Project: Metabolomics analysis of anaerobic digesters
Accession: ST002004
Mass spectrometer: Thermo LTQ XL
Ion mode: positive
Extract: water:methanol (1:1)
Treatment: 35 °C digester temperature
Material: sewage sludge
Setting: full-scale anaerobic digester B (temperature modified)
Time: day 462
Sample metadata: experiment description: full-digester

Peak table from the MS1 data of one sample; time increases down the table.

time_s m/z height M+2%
1049 288.118 1.0e4 -
1049 208.990 8.0e3 -
1050 88.075 1.9e5 -
1050 268.097 3.1e4 -
1050 105.042 1.8e4 -
1050 75.099 8.3e3 -
1051 104.107 1.1e4 -
1051 289.113 1.1e4 -
1052 297.965 2.0e4 -
1052 165.115 1.5e4 -
1053 124.087 1.8e4 -
1054 164.106 1.1e5 -
1054 286.106 2.5e4 -
1054 200.019 1.8e4 -
1054 256.951 9.5e3 -
1054 202.019 8.1e3 -
1055 77.071 1.6e4 -
1055 267.172 1.3e4 -
1055 207.159 1.2e4 -
1056 502.373 1.2e4 -
1057 237.979 1.1e4 -
1059 298.994 8.7e3 -
1059 167.964 8.4e3 -
1060 114.091 2.5e4 -
1060 286.121 2.3e4 -
1060 112.895 1.4e4 -
1060 158.986 9.5e3 -
1060 277.478 8.8e3 -
1060 289.114 8.2e3 -
1061 81.988 3.2e4 -
1062 305.087 1.3e4 -
1062 176.139 1.1e4 -
1062 414.321 9.5e3 -
1063 195.122 1.1e4 -
1063 262.981 1.1e4 -
1064 80.993 9.5e3 -
1064 261.130 8.4e3 -
1064 104.107 8.1e3 -
1065 98.975 1.8e4 -
1065 59.059 1.5e4 -
1065 77.071 1.3e4 -
1065 193.142 8.6e3 -
1065 59.061 2.1e4 -
1065 105.042 1.3e4 -
1065 213.934 9.6e3 -
1066 325.072 2.4e4 -
1066 305.157 8.8e3 -
1066 286.099 8.8e3 -
1067 164.140 1.2e4 -
1067 146.980 1.1e4 -
1068 204.016 1.8e4 -
1068 83.060 9.9e3 -
1069 158.153 9.8e3 -
1070 124.086 1.7e4 -
1070 200.018 1.4e4 -
1071 286.120 2.4e4 -
1071 196.918 1.1e4 -
1072 370.295 1.0e4 -
1072 523.302 8.3e3 -
1073 74.096 2.4e5 -
1073 98.975 1.5e4 -
1073 193.143 1.0e4 -
1073 104.107 9.9e3 -
1073 289.113 8.0e3 -
1074 140.002 3.7e5 -
1074 158.983 1.3e4 -
1074 168.123 1.1e4 -
1075 59.059 1.9e4 -
1076 435.251 1.0e4 -
1076 202.027 8.8e3 -
1077 164.123 1.5e4 -
1078 286.106 2.2e4 -
1078 286.128 8.7e3 -
1079 164.106 9.2e4 -
1079 286.120 2.3e4 -
1079 325.072 2.2e4 -
1079 146.099 1.8e4 -
1079 200.026 1.6e4 -
1079 200.019 1.3e4 -
1079 306.264 1.3e4 -
1079 158.986 9.7e3 -
1079 167.964 9.5e3 -
1080 146.094 2.0e4 -
1080 98.975 1.3e4 -
1080 219.037 1.0e4 -
1081 164.099 2.3e4 -
1081 104.992 1.9e4 -
1081 267.172 1.1e4 -
1082 164.090 8.3e3 -
1083 166.106 2.5e5 -
1083 88.075 1.7e5 -
1083 104.107 1.2e4 -
1083 479.276 9.6e3 -
1083 112.896 9.4e3 -
1083 414.321 9.3e3 -
1083 208.990 8.7e3 -
1084 164.107 7.7e4 -
1085 74.096 2.2e5 -
1085 124.095 1.1e4 -
1085 289.112 8.7e3 -
1086 79.990 9.5e3 -
1087 325.072 1.8e4 -
1088 165.107 2.2e4 -
1089 309.098 1.5e4 -
1089 158.984 1.1e4 -
1089 182.031 1.1e4 -
1089 155.154 1.1e4 -
1089 286.101 9.5e3 -
1091 286.107 2.2e4 -
1091 237.979 8.8e3 -
1091 458.347 8.6e3 -
1092 289.112 1.2e4 -
1092 82.970 9.6e3 -
1092 358.368 8.3e3 -
1093 192.141 8.2e4 -
1093 98.975 1.9e4 -
1093 99.091 1.1e4 -
1094 81.988 2.8e4 -
1094 158.986 1.2e4 -
1096 178.125 3.3e4 -
1096 306.263 8.7e3 -
1097 140.001 3.2e5 -
1097 242.087 3.0e4 -
1097 288.117 1.9e4 -
1097 200.019 1.6e4 -
1097 124.087 1.1e4 -
1097 354.907 9.6e3 -
1097 269.101 8.7e3 -
1098 289.112 1.2e4 -
1098 261.130 8.8e3 -
1099 74.096 2.3e5 -
1099 158.996 9.9e4 -
1099 325.072 2.1e4 -
1099 326.068 2.0e4 -
1099 286.099 1.2e4 -
1099 435.250 1.1e4 -
1100 164.118 2.2e4 -
1100 149.117 8.7e3 -
1100 164.093 8.0e3 -
1100 183.047 2.7e4 -
1100 104.992 1.6e4 -
1100 164.097 1.4e4 -
1102 59.059 3.2e4 -
1102 59.059 2.4e4 -
1102 176.139 1.1e4 -
1102 165.050 9.3e3 -
1103 74.096 2.1e5 -
1104 166.106 2.5e5 -
1104 146.099 1.8e4 -
1104 325.072 1.8e4 -
1104 218.996 1.4e4 -
1104 302.305 8.0e3 -
1105 241.528 1.1e4 -
1105 100.112 1.0e4 -
1106 77.004 9.9e3 -
1106 358.367 8.5e3 -
1107 309.098 1.1e4 -
1108 96.921 1.1e4 -
1109 81.987 2.8e4 -
1109 278.955 1.1e4 -
1109 172.152 1.1e4 -
1109 237.979 1.1e4 -
1109 87.091 8.3e3 -
1110 364.091 3.5e4 -
1111 140.001 2.9e5 -
1111 120.966 2.5e4 -
1112 166.106 2.2e5 -
1112 168.122 1.1e4 -
1113 243.287 1.1e4 -
1113 414.321 1.0e4 -
1113 167.963 9.5e3 -
1114 96.921 9.9e3 -
1114 158.153 9.2e3 -
1116 158.984 1.0e4 -
1116 165.050 8.4e3 -
1116 208.990 8.4e3 -
1116 104.107 8.3e3 -
1117 192.544 1.0e4 -
1117 166.106 2.1e5 -
1117 326.066 1.8e4 -
1118 112.895 1.5e4 -
1119 105.042 1.6e4 -
1119 309.097 9.2e3 -
1120 286.120 3.2e4 -
1120 200.025 3.1e4 -
1120 286.106 2.5e4 -
1120 200.027 1.5e4 -
1121 306.263 9.0e3 -
1122 164.118 2.0e4 -
1122 150.095 1.1e4 -
1122 302.305 9.2e3 -
1122 98.975 8.5e3 -
1123 164.091 1.0e4 -
1123 83.060 9.7e3 -
1124 166.106 2.4e5 -
1124 305.087 1.4e4 -
1124 200.996 8.6e3 -
1125 325.073 2.6e4 -
1125 199.180 1.7e4 -
1125 206.991 9.0e3 -
